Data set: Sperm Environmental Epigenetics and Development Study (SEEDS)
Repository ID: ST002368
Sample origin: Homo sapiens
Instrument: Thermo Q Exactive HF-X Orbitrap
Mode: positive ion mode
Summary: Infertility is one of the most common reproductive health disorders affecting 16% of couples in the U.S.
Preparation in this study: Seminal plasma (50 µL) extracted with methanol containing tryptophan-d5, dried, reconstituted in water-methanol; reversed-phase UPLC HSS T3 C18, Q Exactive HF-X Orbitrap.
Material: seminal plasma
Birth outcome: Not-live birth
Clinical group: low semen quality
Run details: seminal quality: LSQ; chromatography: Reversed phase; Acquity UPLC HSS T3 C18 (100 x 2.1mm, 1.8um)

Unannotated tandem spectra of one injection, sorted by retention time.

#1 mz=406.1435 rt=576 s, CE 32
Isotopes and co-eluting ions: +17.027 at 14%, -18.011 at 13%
[55.9346 21];
[72.9373 15];
[263.0771 15];
[268.0372 22];
[277.0518 36];
[291.0686 17];
[318.1318 23];
[363.1259 16];
[388.1345 50];
[406.1445 100]

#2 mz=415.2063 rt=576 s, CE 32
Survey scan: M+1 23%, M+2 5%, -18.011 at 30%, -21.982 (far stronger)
[173.0547 2];
[299.1238 5];
[361.1256 2];
[375.2156 2];
[379.1943 6];
[397.1993 47];
[415.2068 100]

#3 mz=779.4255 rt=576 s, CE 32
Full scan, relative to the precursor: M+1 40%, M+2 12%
[373.1682 8];
[391.1786 17];
[409.1894 100]

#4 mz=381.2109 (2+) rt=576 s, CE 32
[93.0701 6];
[95.0858 6];
[121.1011 12];
[299.2013 22];
[317.2108 18];
[373.1686 20];
[391.1790 100];
[392.1824 18];
[409.1898 56];
[410.1947 8]

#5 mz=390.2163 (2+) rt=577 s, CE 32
[95.0853 10];
[121.1008 11];
[299.2001 34];
[317.2108 25];
[321.1637 14];
[372.1924 11];
[373.1722 31];
[392.1799 18];
[409.1893 100];
[410.1954 14]

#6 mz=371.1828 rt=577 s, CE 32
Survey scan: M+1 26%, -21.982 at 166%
[371.1836 100];
[371.4053 1]

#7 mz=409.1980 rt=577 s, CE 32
[223.0646 11];
[225.0823 6];
[267.0916 5];
[303.1720 7];
[321.1645 5];
[329.1404 9];
[347.1512 12];
[355.1583 16];
[373.1677 39];
[391.1789 100]

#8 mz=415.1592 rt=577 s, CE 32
[173.0546 4];
[299.1249 11];
[361.1266 4];
[375.2160 5];
[379.1924 12];
[397.1992 100]

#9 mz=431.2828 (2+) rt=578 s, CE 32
[114.1027 88];
[299.2000 41];
[388.2841 27];
[395.2611 27];
[404.2672 52];
[413.2721 100];
[413.7731 40];
[422.2766 22];
[447.3331 47];
[465.3423 21]

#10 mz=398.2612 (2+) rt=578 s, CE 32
[84.0808 62];
[95.0855 31];
[299.2019 37];
[339.2375 54];
[348.2434 100];
[348.7429 37];
[357.2480 70];
[362.2421 56];
[371.2474 56];
[380.2602 35]

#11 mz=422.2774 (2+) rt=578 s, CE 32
[114.1027 76];
[299.2008 32];
[376.7451 18];
[385.7480 20];
[388.2861 19];
[395.2599 30];
[404.2599 54];
[413.2719 100];
[413.7737 43];
[447.3336 37]

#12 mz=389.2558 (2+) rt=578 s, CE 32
[84.0811 41];
[95.0854 22];
[294.1949 20];
[339.2365 48];
[339.7401 26];
[348.2427 65];
[348.7454 26];
[357.2496 38];
[362.2423 38];
[371.1765 100]

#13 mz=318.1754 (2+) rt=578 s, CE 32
[136.0762 19];
[160.1207 8];
[172.1210 8];
[202.1309 10];
[260.1717 21];
[272.2085 11];
[282.1921 16];
[290.2205 9];
[300.2044 100];
[309.1729 8]

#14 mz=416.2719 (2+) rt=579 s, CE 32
[84.0808 47];
[339.2374 67];
[348.2399 100];
[348.7463 44];
[357.2495 55];
[357.7489 32];
[362.2419 91];
[371.2451 89];
[380.2495 56];
[389.2572 38]

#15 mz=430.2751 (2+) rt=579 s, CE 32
[81.0698 34];
[114.1029 80];
[354.2483 100];
[354.7509 38];
[363.2524 51];
[376.2437 95];
[376.7449 46];
[385.2478 83];
[385.7502 37];
[394.2545 63]

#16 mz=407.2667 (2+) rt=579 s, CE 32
[339.2355 22];
[345.1339 17];
[348.2430 33];
[348.7420 17];
[357.2489 25];
[362.2374 19];
[371.1471 27];
[371.2422 19];
[375.2159 17];
[389.1612 100]

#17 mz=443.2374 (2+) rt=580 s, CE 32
[84.0445 32];
[86.0965 100];
[101.0711 19];
[132.1020 29];
[197.1287 17];
[254.1496 9];
[257.1218 12];
[265.6319 9];
[298.1393 12];
[321.1493 8]

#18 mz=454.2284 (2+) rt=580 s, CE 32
[86.0965 100];
[132.1020 28];
[156.1021 11];
[432.2323 16];
[591.2864 14];
[619.2822 16];
[663.2711 9];
[667.3378 13];
[704.3702 9];
[750.3743 12]

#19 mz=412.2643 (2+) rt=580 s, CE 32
[70.0653 30];
[114.1027 100];
[299.1970 29];
[354.2475 84];
[354.7523 27];
[363.2539 50];
[376.2437 82];
[385.2468 67];
[394.2614 47];
[445.3173 30]

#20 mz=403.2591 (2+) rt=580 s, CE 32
[81.0699 29];
[203.1042 32];
[297.1857 44];
[301.1425 33];
[339.1961 44];
[357.2057 32];
[367.1902 55];
[371.1801 95];
[385.1984 100];
[576.4019 40]

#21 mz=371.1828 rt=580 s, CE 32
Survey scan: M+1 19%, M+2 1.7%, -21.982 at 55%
[301.1445 1];
[371.1830 100]

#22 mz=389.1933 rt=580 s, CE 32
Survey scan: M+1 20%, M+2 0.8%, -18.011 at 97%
[84.0806 1];
[301.1402 1];
[371.1795 6];
[389.1933 100]

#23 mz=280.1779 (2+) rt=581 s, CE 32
[67.0547 5];
[81.0701 5];
[84.0808 45];
[85.0650 4];
[271.1730 3];
[280.1785 100];
[299.0634 3];
[316.2294 6];
[395.2350 4];
[431.2564 10]

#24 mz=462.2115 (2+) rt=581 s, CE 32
[86.0964 20];
[304.1269 19];
[318.1267 19];
[327.1317 29];
[360.6708 19];
[383.6741 47];
[384.1744 16];
[440.2158 100];
[440.7169 39];
[444.2061 75]

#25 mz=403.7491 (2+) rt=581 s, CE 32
[279.1780 27];
[297.1855 43];
[301.1414 27];
[315.1960 28];
[321.1860 30];
[339.1948 43];
[349.1802 30];
[367.1905 54];
[371.1737 46];
[385.2006 100]

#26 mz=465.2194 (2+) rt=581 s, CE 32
[86.0964 25];
[222.1485 30];
[348.2211 16];
[349.2198 25];
[418.2947 18];
[419.2974 54];
[443.2240 100];
[443.7246 33];
[447.3021 21];
[863.4651 35]

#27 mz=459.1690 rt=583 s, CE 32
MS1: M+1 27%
[353.1419 6];
[371.1529 100];
[389.1631 27];
[397.1691 9];
[403.1764 3];
[413.1671 5];
[415.1788 47];
[433.1911 11];
[441.1698 8];
[459.1734 14]

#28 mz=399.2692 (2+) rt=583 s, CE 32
[81.0699 16];
[84.0807 18];
[201.1237 12];
[283.1311 12];
[340.2451 10];
[349.1747 13];
[349.2509 16];
[367.1896 47];
[372.2542 15];
[385.2011 100]

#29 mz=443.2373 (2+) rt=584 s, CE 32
[84.0441 16];
[86.0965 50];
[110.7916 9];
[132.1016 13];
[185.0579 13];
[337.1741 14];
[355.1862 100];
[373.1826 11];
[399.2136 35];
[425.1950 76]

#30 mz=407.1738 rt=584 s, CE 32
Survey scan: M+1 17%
[199.0278 4];
[263.0981 3];
[267.0916 3];
[301.1430 3];
[319.1502 3];
[345.1294 4];
[353.1418 3];
[371.1516 14];
[389.1626 42];
[407.1733 100]

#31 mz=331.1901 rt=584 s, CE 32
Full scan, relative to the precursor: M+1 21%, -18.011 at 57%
[169.1010 10];
[183.1172 10];
[229.1208 10];
[237.1283 13];
[253.1624 10];
[255.1370 9];
[277.1573 14];
[295.1692 26];
[313.1798 60];
[331.1878 100]

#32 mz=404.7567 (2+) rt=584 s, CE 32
[74.0600 90];
[86.0968 56];
[203.1033 71];
[277.0491 56];
[368.1967 53];
[373.1973 74];
[386.2044 97];
[387.1251 100];
[404.7546 81];
[578.4135 80]

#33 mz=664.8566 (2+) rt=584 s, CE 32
[110.0965 10];
[127.0867 15];
[129.1022 40];
[147.0764 9];
[186.1235 11];
[234.1079 12];
[240.1752 14];
[634.3504 21];
[642.8620 100];
[643.3624 54]

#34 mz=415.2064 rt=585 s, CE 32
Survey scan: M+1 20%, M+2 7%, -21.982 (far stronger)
[353.1712 2];
[371.1865 1];
[379.1909 1];
[397.1995 3];
[415.2067 100]

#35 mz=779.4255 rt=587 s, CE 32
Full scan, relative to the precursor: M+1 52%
[311.1312 3];
[329.1423 18];
[337.1462 4];
[347.1529 46];
[355.1581 11];
[373.1685 17];
[391.1791 71];
[409.1898 100];
[427.2009 11];
[779.4265 14]

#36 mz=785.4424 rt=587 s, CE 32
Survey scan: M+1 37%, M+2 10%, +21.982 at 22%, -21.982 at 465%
[415.2070 100]

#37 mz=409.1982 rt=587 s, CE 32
[209.0493 3];
[229.0915 4];
[285.1171 4];
[311.1314 8];
[329.1425 27];
[337.1490 6];
[347.1529 47];
[355.1587 17];
[373.1692 21];
[391.1790 100]

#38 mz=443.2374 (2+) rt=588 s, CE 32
[84.0445 32];
[86.0965 100];
[101.0710 18];
[129.0666 10];
[132.1022 28];
[197.1284 16];
[254.1518 9];
[257.1226 11];
[265.6312 9];
[298.1402 14]

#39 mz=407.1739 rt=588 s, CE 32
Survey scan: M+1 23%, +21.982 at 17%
[199.0286 4];
[313.1104 3];
[331.1220 4];
[337.1328 5];
[345.1140 9];
[353.1306 4];
[363.1259 5];
[371.1441 21];
[389.1581 42];
[407.1709 100]

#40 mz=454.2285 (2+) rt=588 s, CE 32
[86.0965 100];
[132.1021 28];
[156.1015 8];
[310.1424 8];
[432.2320 18];
[591.2875 15];
[619.2850 13];
[667.3418 12];
[704.3745 8];
[750.3747 11]

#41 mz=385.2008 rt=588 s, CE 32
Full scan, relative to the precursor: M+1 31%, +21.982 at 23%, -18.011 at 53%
[95.0855 17];
[131.0867 15];
[159.0809 15];
[301.1444 19];
[303.1763 20];
[321.1854 35];
[331.1690 23];
[339.1968 43];
[349.1813 60];
[367.1909 100]

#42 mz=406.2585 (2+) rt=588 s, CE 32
[84.0810 22];
[334.1224 14];
[361.2333 18];
[370.1241 10];
[370.2338 13];
[371.1454 27];
[374.2035 20];
[388.1339 26];
[389.1600 58];
[406.2579 100]

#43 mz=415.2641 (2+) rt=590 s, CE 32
[81.0703 7];
[84.0807 13];
[103.7939 9];
[103.8101 7];
[255.0984 9];
[356.2370 7];
[370.2394 10];
[388.2503 8];
[388.7475 6];
[397.1961 100]

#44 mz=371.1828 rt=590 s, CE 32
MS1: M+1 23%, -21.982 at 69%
[301.1392 1];
[371.1827 100]

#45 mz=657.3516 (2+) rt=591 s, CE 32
[101.0714 24];
[112.1120 79];
[129.1024 44];
[138.0544 25];
[211.1810 100];
[239.1756 49];
[255.1705 41];
[332.1937 45];
[903.4816 47];
[1031.5394 35]

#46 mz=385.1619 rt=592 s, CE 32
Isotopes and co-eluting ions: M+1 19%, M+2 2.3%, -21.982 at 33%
[81.0686 1];
[321.1854 1];
[339.1975 1];
[349.1687 1];
[367.1526 2];
[385.1572 100]

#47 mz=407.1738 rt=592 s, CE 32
[199.0270 7];
[265.0720 7];
[319.1300 17];
[331.1202 7];
[337.1378 23];
[345.1336 11];
[363.1236 20];
[371.1397 42];
[375.2115 10];
[389.1508 100]

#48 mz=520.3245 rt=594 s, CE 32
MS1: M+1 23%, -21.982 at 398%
[165.0888 6];
[314.2092 4];
[341.2099 10];
[359.2197 9];
[391.2451 16];
[426.2964 29];
[444.3075 52];
[476.2736 30];
[488.2977 81];
[520.3178 100]

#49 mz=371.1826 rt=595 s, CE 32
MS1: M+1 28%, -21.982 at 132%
[55.0546 1];
[79.0543 1];
[81.0699 1];
[84.0806 1];
[95.0848 1];
[143.0852 1];
[299.2015 1];
[301.1454 2];
[317.2124 1];
[371.1840 100]

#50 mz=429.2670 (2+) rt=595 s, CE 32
[114.1030 39];
[175.1189 33];
[353.2406 37];
[362.2459 34];
[375.2362 34];
[384.2403 59];
[393.2479 34];
[397.1483 74];
[409.1323 26];
[411.1489 100]

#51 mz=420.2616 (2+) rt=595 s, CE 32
[114.1029 65];
[175.1193 43];
[353.2389 52];
[362.2450 51];
[375.2341 45];
[384.2408 100];
[384.7427 41];
[389.1620 34];
[393.2466 72];
[407.1746 47]

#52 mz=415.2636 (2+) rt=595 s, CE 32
[299.1247 4];
[375.2163 3];
[379.1862 16];
[397.1969 100]

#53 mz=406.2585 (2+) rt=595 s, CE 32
[112.1123 27];
[146.0968 100];
[259.1805 95];
[268.0377 26];
[277.0518 32];
[287.1753 31];
[318.1323 23];
[363.1247 23];
[388.1322 70];
[389.1411 18]

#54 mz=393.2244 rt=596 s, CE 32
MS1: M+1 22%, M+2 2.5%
[375.2126 3];
[393.2246 100]

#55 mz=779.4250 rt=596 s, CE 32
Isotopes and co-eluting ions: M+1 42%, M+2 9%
[267.0904 4];
[373.1685 10];
[391.1790 19];
[409.1896 100]

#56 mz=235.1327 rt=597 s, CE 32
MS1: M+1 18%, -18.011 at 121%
[93.0701 23];
[107.0495 21];
[121.0650 28];
[133.0651 22];
[137.0599 40];
[171.1166 32];
[189.1276 45];
[199.1120 18];
[217.1217 38];
[235.1296 100]

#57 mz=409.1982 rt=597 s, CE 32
[223.0644 12];
[249.0797 9];
[267.0908 15];
[303.1605 8];
[321.1804 8];
[329.1395 9];
[347.1518 12];
[355.1578 14];
[373.1683 41];
[391.1791 100]

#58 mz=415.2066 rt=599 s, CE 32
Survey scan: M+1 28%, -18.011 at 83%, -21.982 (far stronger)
[299.1234 4];
[375.2143 3];
[379.1890 16];
[397.1969 100];
[415.2086 89]

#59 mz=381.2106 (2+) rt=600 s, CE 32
[145.1011 15];
[299.2030 20];
[317.2126 23];
[349.1638 20];
[363.1888 59];
[373.1670 22];
[379.2011 26];
[391.1779 100];
[392.1789 18];
[409.1889 40]

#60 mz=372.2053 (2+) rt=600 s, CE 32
[93.0401 11];
[93.0514 7];
[121.1012 13];
[299.2018 22];
[317.2115 14];
[354.1782 23];
[389.1640 9];
[391.1798 100];
[392.1831 16];
[409.1925 18]
